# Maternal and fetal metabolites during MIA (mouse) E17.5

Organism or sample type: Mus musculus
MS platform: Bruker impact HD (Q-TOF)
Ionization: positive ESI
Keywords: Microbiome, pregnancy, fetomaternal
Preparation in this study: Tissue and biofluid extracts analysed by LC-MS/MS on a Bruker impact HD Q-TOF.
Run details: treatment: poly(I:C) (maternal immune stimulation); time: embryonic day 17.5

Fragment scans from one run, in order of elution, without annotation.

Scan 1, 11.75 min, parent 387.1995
80.949/387
82.945/57
90.973/131
103.016/83
116.972/46
138.978/57
190.902/68
202.850/54
214.893/54
216.927/91
217.072/65
218.916/77
278.028/77
293.755/48
335.115/60
339.340/100
340.345/80
341.199/102
342.770/40
348.967/43
362.790/83
385.195/137
385.255/538
387.199/999

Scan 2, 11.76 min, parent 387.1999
80.947/126
135.038/32
173.024/35
178.001/37
184.868/37
184.887/32
187.052/37
190.902/54
210.884/45
217.100/35
248.981/56
255.148/43
259.056/30
295.185/35
302.855/39
306.818/33
321.927/48
322.321/35
324.843/35
341.198/28
342.203/73
342.772/39
344.208/35
352.269/43
361.801/37
385.212/47
385.260/400
385.372/43
387.199/999

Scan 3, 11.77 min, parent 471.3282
80.948/201
138.903/128
243.904/104
254.248/393
270.955/140
273.223/68
274.918/88
302.825/116
303.844/44
308.183/88
321.834/72
322.794/80
342.733/60
386.983/72
423.323/64
446.886/96
451.358/108
463.156/92
468.324/48
468.839/68
469.328/140
469.369/92
471.326/999

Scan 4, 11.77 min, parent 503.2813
80.933/59
80.945/54
82.946/41
160.955/54
165.921/61
176.063/72
190.901/67
203.102/61
252.877/46
286.797/59
304.082/61
328.892/69
332.935/41
334.170/59
334.972/38
366.978/79
395.951/41
399.233/44
404.782/87
411.275/49
419.772/44
420.695/46
447.708/54
457.274/128
458.270/41
465.663/44
479.711/64
481.004/72
495.473/67
500.250/51
501.043/49
501.335/274
503.285/999

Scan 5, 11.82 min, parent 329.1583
80.947/55
90.979/69
116.969/80
125.053/73
132.985/55
139.986/48
150.018/97
158.956/73
188.030/80
217.888/93
222.866/69
235.901/73
245.876/80
256.128/48
262.887/41
263.892/321
267.883/97
268.218/97
280.777/59
281.906/80
284.813/62
285.913/55
286.893/111
286.973/90
287.909/76
288.827/111
289.139/97
300.821/55
307.692/124
311.290/107
327.168/76
329.158/999

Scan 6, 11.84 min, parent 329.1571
80.949/96
90.975/99
118.968/124
132.966/67
135.002/64
145.104/64
156.036/89
160.991/57
184.863/83
190.967/67
198.081/109
211.963/64
213.083/83
214.875/80
218.745/57
230.888/99
235.897/80
239.876/64
240.875/64
261.883/61
263.891/86
265.892/96
275.283/64
281.904/297
282.827/169
283.145/86
283.856/57
284.900/57
285.913/51
286.887/128
286.992/83
287.958/93
288.983/89
291.189/51
311.302/144
329.153/999

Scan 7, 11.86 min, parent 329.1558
80.948/50
83.019/50
87.978/88
90.978/82
117.961/53
128.105/82
162.902/144
180.918/65
183.998/47
217.892/41
222.870/68
231.883/47
234.862/85
239.106/44
239.237/65
240.865/47
245.872/68
245.891/97
247.846/68
248.875/144
248.904/136
253.903/85
258.879/71
263.884/186
279.899/65
282.899/53
283.145/82
283.898/56
284.808/47
286.903/109
286.999/56
304.693/68
304.904/50
310.318/65
317.704/62
329.157/999

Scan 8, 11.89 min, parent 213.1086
83.088/176
130.085/119
180.921/163
181.953/70
213.108/999

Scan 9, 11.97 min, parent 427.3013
80.948/129
118.949/81
140.069/99
179.070/72
179.958/63
181.060/84
190.897/75
198.866/60
204.071/66
218.855/45
220.848/48
224.834/54
242.239/60
258.877/57
262.945/60
296.199/63
309.142/60
328.812/57
333.961/69
343.150/57
346.842/78
380.829/75
383.872/69
385.107/48
424.448/141
425.213/120
425.319/72
425.453/90
427.300/999

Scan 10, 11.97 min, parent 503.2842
107.965/75
159.965/44
162.901/37
168.047/35
183.942/52
190.903/77
198.837/46
202.898/35
205.044/35
208.911/46
216.930/50
243.162/42
257.132/40
289.823/62
297.096/46
297.940/44
334.021/50
335.120/35
335.838/60
342.764/65
359.206/44
369.978/56
399.234/48
399.832/42
412.287/46
417.234/52
454.076/37
457.276/154
458.274/52
461.034/48
489.454/40
493.923/75
500.327/37
500.375/42
501.327/196
503.283/999

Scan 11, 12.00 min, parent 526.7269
99.042/114
107.950/114
109.100/110
181.945/93
190.901/999
191.903/93
193.014/118
208.911/398
210.907/85
218.919/89
222.914/118
224.884/130
243.120/93
244.837/93
280.114/114
286.050/89
298.795/85
320.146/97
327.336/106
327.746/93
349.798/110
357.178/93
358.811/122
359.789/93
442.966/93
479.824/106
486.135/110
501.823/102
507.534/89
510.952/138
524.070/158
524.162/106
524.270/93
524.320/329
524.773/97
524.832/199

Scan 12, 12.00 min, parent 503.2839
80.947/55
82.947/81
107.969/98
124.108/42
135.119/94
157.019/88
163.906/101
176.064/62
181.156/91
184.886/117
196.990/36
206.866/59
209.043/98
249.904/49
264.269/49
277.179/94
300.806/46
329.153/65
334.791/42
343.122/52
351.793/65
355.031/59
360.195/55
360.230/36
385.278/49
409.741/65
439.013/62
443.344/85
457.277/290
458.266/68
462.956/62
472.255/68
501.208/59
501.315/124
501.358/94
503.281/999

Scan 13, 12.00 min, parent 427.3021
80.946/92
82.943/132
120.101/74
140.057/65
182.870/68
182.964/77
184.879/95
190.972/74
200.207/101
200.858/58
208.894/77
214.213/49
252.877/71
254.817/74
255.056/52
256.814/105
259.106/61
279.057/61
284.811/68
290.289/55
302.912/55
322.091/52
331.941/108
359.151/34
367.267/65
367.934/52
379.816/58
385.190/74
386.746/89
408.992/80
425.305/178
425.379/71
425.466/129
427.299/999

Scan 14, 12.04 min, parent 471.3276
80.949/130
134.032/65
140.067/62
175.039/65
184.886/74
190.904/85
204.912/37
206.888/57
244.235/57
244.262/195
252.995/51
254.245/62
259.137/54
269.000/59
272.307/54
284.814/57
290.847/57
301.012/48
302.855/74
303.081/40
303.193/37
307.058/57
350.827/45
352.800/48
385.711/54
404.910/62
405.987/74
406.243/62
420.274/85
429.266/54
436.931/59
468.363/42
468.484/125
469.307/74
469.479/45
471.329/999

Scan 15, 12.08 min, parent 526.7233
80.947/76
82.948/105
101.033/99
176.013/56
184.883/56
185.893/69
190.880/89
190.903/999
191.899/118
208.916/85
252.852/62
268.259/82
276.885/62
299.150/69
300.255/62
306.825/66
357.203/59
358.971/66
368.894/69
387.151/59
397.794/82
430.995/66
433.219/82
439.253/66
454.191/112
461.734/102
466.990/62
482.735/59
485.465/112
490.713/92
505.000/59
523.515/79
523.859/69
524.274/92
524.317/141
524.825/250

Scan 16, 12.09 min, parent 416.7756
80.947/999
82.945/128
90.978/48
184.892/48
190.905/109
208.920/109
215.978/44
238.985/63
242.840/68
248.862/41
248.929/31
250.040/63
251.030/51
268.812/41
271.140/51
276.937/44
288.943/44
294.238/48
301.014/48
303.845/77
346.946/48
358.226/34
372.116/29
376.739/48
378.989/41
379.314/53
396.487/63
399.024/34
414.252/46
415.071/53
415.230/295

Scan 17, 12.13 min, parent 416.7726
80.948/999
82.940/131
90.978/75
116.961/91
136.006/99
184.892/83
190.905/202
198.863/59
231.056/87
237.935/79
240.057/63
249.947/131
258.812/59
273.230/123
284.823/83
289.122/87
321.129/55
321.784/52
369.786/151
396.967/83
408.022/127
415.234/254

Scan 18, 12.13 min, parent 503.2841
80.945/74
107.967/46
115.034/63
121.028/28
132.987/38
135.974/46
155.097/31
163.912/55
165.927/106
184.885/45
185.896/55
188.901/46
192.925/31
201.086/35
212.918/41
216.924/38
220.925/51
263.920/30
266.246/45
292.994/40
302.939/50
312.971/46
340.773/33
413.286/38
416.755/35
417.256/60
424.198/31
431.712/38
457.281/93
462.932/36
500.273/56
500.327/45
500.524/30
501.340/31
501.384/30
503.287/999

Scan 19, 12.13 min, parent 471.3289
80.950/91
135.003/23
157.861/27
170.960/29
184.895/36
188.907/57
204.135/23
206.922/32
227.030/32
236.896/38
240.955/39
244.220/27
245.264/21
272.303/38
280.899/38
284.810/33
288.943/23
300.828/35
302.827/56
352.799/63
369.891/24
400.745/38
422.841/24
426.730/27
430.369/44
450.806/21
450.991/44
468.350/30
468.434/27
468.489/29
469.316/24
469.493/36
471.331/999

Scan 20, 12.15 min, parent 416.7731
80.949/999
110.102/136
115.966/113
119.083/104
128.954/149
132.989/77
149.023/54
189.042/118
190.902/298
191.890/108
231.067/86
236.169/95
240.995/158
242.850/145
261.891/122
284.823/104
320.773/95
348.925/81
356.855/72
376.873/50
383.119/95
389.821/81
391.757/68
397.311/95
414.327/176
414.971/99
415.233/303

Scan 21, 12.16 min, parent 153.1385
137.103/65
153.140/999

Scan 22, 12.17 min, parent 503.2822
80.948/71
120.965/36
216.973/44
226.948/48
242.845/25
272.975/29
284.711/32
302.800/49
308.810/34
324.047/41
332.730/29
335.835/29
337.230/51
338.853/27
341.198/31
342.763/42
357.202/39
369.841/29
378.836/46
380.245/59
388.849/36
400.243/32
406.850/44
434.182/29
437.866/37
437.955/31
443.282/31
457.271/88
458.289/27
458.659/37
485.010/29
487.828/53
501.287/78
501.378/34
501.478/37
503.286/999

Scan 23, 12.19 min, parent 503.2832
80.951/88
138.910/44
140.052/72
162.908/77
200.047/58
202.014/58
208.889/44
216.917/47
242.843/58
272.975/88
275.128/61
278.038/66
284.810/44
286.803/50
291.840/47
296.872/55
340.779/41
341.193/55
357.198/63
359.206/50
368.748/63
376.863/69
384.765/50
390.248/63
400.232/83
411.266/47
438.655/41
456.764/41
457.268/52
458.277/151
458.450/44
463.754/50
475.279/61
500.748/44
501.333/206
503.283/999

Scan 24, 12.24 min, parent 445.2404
80.946/161
82.944/61
90.974/61
107.967/145
118.971/74
140.060/79
184.889/37
188.904/69
242.849/69
243.857/45
255.039/79
260.028/105
275.932/61
278.841/95
279.852/90
315.955/47
324.812/50
341.189/58
358.107/40
359.035/95
362.994/42
377.100/66
383.766/71
392.847/55
396.809/40
399.231/58
400.237/82
400.731/61
419.121/42
420.722/53
426.335/58
431.087/45
443.255/71
443.296/90
443.333/282
445.243/999

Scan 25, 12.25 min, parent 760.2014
80.947/49
184.084/47
223.064/222
224.060/89
225.043/370
242.847/48
266.990/69
281.052/60
282.049/50
283.030/130
285.011/294
286.013/46
287.002/88
297.082/157
299.063/514
300.067/90
355.069/387
356.073/177
357.060/96
359.030/203
361.028/51
371.104/999
372.102/492
373.099/242
429.089/130
445.124/407
446.125/113
447.120/158
449.099/56
734.493/57
756.493/182
756.998/269
757.500/111
758.003/121
758.508/64
760.198/483

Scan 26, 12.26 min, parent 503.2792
82.940/38
90.978/64
107.970/64
147.078/62
153.166/50
162.905/40
167.924/40
168.101/67
182.889/93
184.887/121
185.889/43
193.011/45
198.087/69
207.036/83
242.973/83
250.971/57
254.828/69
265.906/48
266.874/71
284.809/107
333.199/57
335.214/69
338.916/43
343.942/45
353.233/48
366.980/43
418.742/55
457.270/231
458.295/78
494.539/48
500.286/59
500.487/50
501.228/57
501.332/214
501.375/43
503.284/999

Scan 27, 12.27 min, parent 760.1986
207.026/43
209.012/59
223.063/312
225.045/413
226.042/116
227.037/53
266.998/57
268.978/49
281.050/55
285.009/236
286.006/58
297.082/117
299.060/325
300.059/198
301.058/55
341.021/54
355.071/520
356.066/144
357.067/49
359.030/135
360.028/79
371.101/999
372.101/231
373.101/207
374.101/63
429.085/57
430.089/43
445.121/231
446.114/91
447.101/88
448.121/43
756.490/199
756.883/54
756.993/307
757.492/74
760.206/328

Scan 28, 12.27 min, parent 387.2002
80.948/156
90.977/70
145.101/75
173.078/64
184.892/96
188.982/52
190.900/125
218.920/46
220.927/87
227.904/49
246.937/116
277.873/32
278.239/38
284.818/78
299.126/41
300.826/70
339.337/67
341.189/197
342.185/75
342.768/41
344.274/107
360.968/49
385.254/579
385.289/333
385.352/55
387.201/999

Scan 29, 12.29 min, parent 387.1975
80.944/102
86.061/27
132.986/41
159.113/42
161.969/50
184.888/29
184.980/25
190.902/44
216.922/62
217.050/39
260.093/33
264.844/35
287.129/50
329.857/41
338.315/52
340.354/39
345.996/54
348.775/48
385.104/54
385.224/37
385.259/124
385.304/151
387.198/999

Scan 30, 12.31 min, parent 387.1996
80.949/103
133.930/51
135.002/47
140.892/34
153.054/40
160.908/49
162.997/40
190.900/57
216.924/65
219.053/38
262.921/44
272.031/68
304.985/23
322.315/34
326.956/44
339.345/42
340.218/47
341.188/144
342.777/30
343.701/59
357.189/51
361.818/40
367.887/61
385.209/46
385.256/456
387.201/999

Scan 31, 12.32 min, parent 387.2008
80.943/91
90.977/42
132.983/42
149.965/38
184.889/72
202.994/32
208.906/51
218.072/30
238.878/32
256.814/36
260.946/32
270.003/40
284.812/48
304.317/40
320.198/38
328.105/42
339.320/30
339.786/38
340.346/44
341.191/72
342.801/72
343.189/44
349.004/65
349.271/42
352.799/53
371.290/36
384.970/38
385.130/40
385.206/46
385.255/407
387.198/999

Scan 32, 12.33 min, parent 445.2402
80.951/39
82.944/32
107.969/185
138.905/42
138.983/81
179.032/34
184.887/138
187.149/66
235.963/59
243.835/66
255.121/54
269.001/66
274.835/69
274.870/30
279.797/42
280.812/47
286.015/52
295.185/59
306.884/32
321.771/54
327.061/49
340.775/69
342.784/49
366.706/59
395.990/54
399.233/133
400.207/37
424.998/52
441.302/34
442.999/57
443.210/96
443.247/34
443.273/44
443.339/396
445.240/999

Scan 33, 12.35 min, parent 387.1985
80.947/160
90.977/57
124.120/75
133.970/61
161.017/42
182.895/31
190.902/54
191.894/61
216.916/47
218.852/42
218.915/57
220.968/40
229.929/66
258.824/82
267.121/61
284.114/45
295.117/54
310.810/35
326.990/42
331.174/52
340.785/45
341.208/125
342.771/75
343.772/31
346.908/45
346.971/57
348.293/68
385.260/497
385.301/148
387.197/999

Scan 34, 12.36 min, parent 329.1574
80.949/309
90.972/77
116.968/69
158.965/73
161.016/81
162.054/73
162.912/108
167.065/54
212.873/170
224.991/108
236.911/100
244.834/77
245.880/127
253.914/131
255.904/58
263.890/289
265.889/58
281.894/135
283.151/73
285.815/100
287.159/46
299.182/77
302.811/58
303.913/81
308.833/89
327.189/66
329.157/999

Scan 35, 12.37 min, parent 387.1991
80.946/206
109.100/36
191.036/43
191.932/60
216.927/53
218.913/60
219.131/46
223.062/30
236.850/36
249.099/30
258.950/37
283.174/32
284.812/36
304.963/55
307.195/21
310.766/41
339.346/144
341.200/96
342.766/34
348.231/39
371.207/46
384.964/41
385.215/37
385.257/384
385.345/30
387.200/999

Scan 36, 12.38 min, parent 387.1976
80.945/99
83.083/36
90.975/38
95.089/54
148.940/36
184.884/56
188.901/23
190.902/93
209.090/36
216.925/47
218.831/20
220.859/36
241.196/25
241.266/52
251.007/25
253.964/29
270.966/48
284.816/29
285.118/34
304.979/25
305.332/29
322.323/27
341.188/129
342.187/34
345.227/34
346.955/22
353.290/22
358.385/48
364.979/45
379.975/38
385.188/45
385.252/309
385.298/106
385.696/27
387.199/999

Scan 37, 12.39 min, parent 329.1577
80.944/72
90.978/74
115.021/57
134.993/63
158.961/60
159.964/63
162.907/109
167.034/46
180.916/49
212.883/40
221.184/89
223.208/77
230.898/94
243.043/46
253.901/86
257.196/54
258.042/57
263.885/206
271.864/52
279.909/63
281.902/255
282.908/49
283.157/252
283.905/57
284.152/106
284.828/74
285.307/60
285.824/34
287.902/43
306.049/86
307.209/52
327.112/54
327.143/54
327.255/120
327.380/49
329.155/999

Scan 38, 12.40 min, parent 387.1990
80.949/113
83.015/91
88.050/67
157.023/70
170.025/62
190.900/70
197.050/40
201.013/43
208.904/30
231.092/46
251.902/86
256.870/40
273.088/43
283.157/161
285.198/38
318.950/46
323.993/62
330.803/59
338.339/43
341.196/99
342.189/78
349.130/54
350.189/46
364.291/91
376.453/56
384.279/35
385.186/43
385.254/594
385.290/260
387.200/999

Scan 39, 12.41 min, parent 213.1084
92.905/64
130.080/122
156.047/74
172.926/83
195.127/74
213.108/999

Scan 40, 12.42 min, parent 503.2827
80.944/30
82.946/42
90.971/53
138.907/47
165.925/42
173.019/51
184.883/49
216.145/49
216.925/68
240.102/53
242.109/34
298.788/32
302.962/40
325.255/60
336.987/38
337.018/34
337.079/40
341.200/64
367.780/32
399.260/70
421.967/34
446.847/36
456.140/38
457.275/147
458.283/83
477.028/34
477.816/34
484.694/34
488.990/42
500.217/60
500.276/34
501.283/57
501.329/202
501.377/55
501.487/34
503.282/999
